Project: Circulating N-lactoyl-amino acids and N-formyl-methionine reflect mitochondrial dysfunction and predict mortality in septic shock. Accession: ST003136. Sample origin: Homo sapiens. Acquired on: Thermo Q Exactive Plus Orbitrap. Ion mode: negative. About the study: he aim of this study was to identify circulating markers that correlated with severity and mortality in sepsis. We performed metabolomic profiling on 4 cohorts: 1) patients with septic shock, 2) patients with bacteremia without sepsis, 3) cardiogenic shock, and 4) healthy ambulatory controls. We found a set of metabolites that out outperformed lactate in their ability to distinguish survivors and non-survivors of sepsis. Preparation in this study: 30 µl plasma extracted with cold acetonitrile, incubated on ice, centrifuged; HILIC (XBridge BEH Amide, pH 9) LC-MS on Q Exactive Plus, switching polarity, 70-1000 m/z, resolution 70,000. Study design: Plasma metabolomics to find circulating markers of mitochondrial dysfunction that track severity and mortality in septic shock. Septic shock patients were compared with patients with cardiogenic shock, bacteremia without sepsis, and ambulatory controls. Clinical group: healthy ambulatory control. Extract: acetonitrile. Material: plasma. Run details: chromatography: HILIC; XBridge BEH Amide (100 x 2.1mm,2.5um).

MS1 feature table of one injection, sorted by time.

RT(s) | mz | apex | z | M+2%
248 | 215.054 | 1.2e5 | - | -
248 | 246.075 | 1.1e5 | - | -
248 | 328.152 | 9.9e4 | - | -
248 | 218.049 | 9.5e4 | - | -
248 | 399.114 | 8.1e4 | - | -
249 | 205.078 | 5.3e5 | - | -
249 | 215.073 | 4.2e5 | - | -
249 | 202.068 | 3.6e5 | - | -
249 | 217.080 | 2.4e5 | - | -
249 | 117.056 | 2.1e5 | - | -
249 | 218.064 | 1.9e5 | - | -
249 | 74.025 | 1.6e5 | - | -
249 | 209.067 | 1.4e5 | - | -
249 | 146.061 | 1.1e5 | - | -
249 | 160.040 | 9.3e4 | - | -
250 | 88.998 | 4.1e5 | - | -
250 | 185.043 | 3.0e5 | - | -
250 | 214.077 | 1.2e5 | - | -
252 | 242.079 | 8.5e4 | - | -
252 | 191.108 | 3.4e4 | - | -
253 | 199.805 | 6.6e5 | - | -
253 | 129.019 | 4.0e5 | - | -
253 | 131.084 | 3.5e5 | - | -
253 | 221.006 | 2.0e5 | - | -
253 | 99.009 | 1.8e5 | - | -
253 | 336.658 | 1.6e5 | - | -
253 | 278.055 | 1.4e5 | - | -
253 | 290.068 | 1.2e5 | - | -
253 | 286.772 | 8.5e4 | - | -
253 | 287.058 | 7.4e4 | - | -
253 | 181.000 | 6.0e4 | - | -
253 | 384.718 | 5.4e4 | - | -
253 | 192.998 | 4.4e4 | - | -
253 | 330.754 | 4.3e4 | - | -
253 | 288.769 | 4.2e4 | - | -
253 | 221.053 | 3.0e4 | - | -
254 | 208.935 | 6.9e5 | - | -
254 | 119.947 | 5.1e5 | - | -
254 | 116.072 | 4.6e5 | - | -
254 | 210.932 | 2.9e5 | - | -
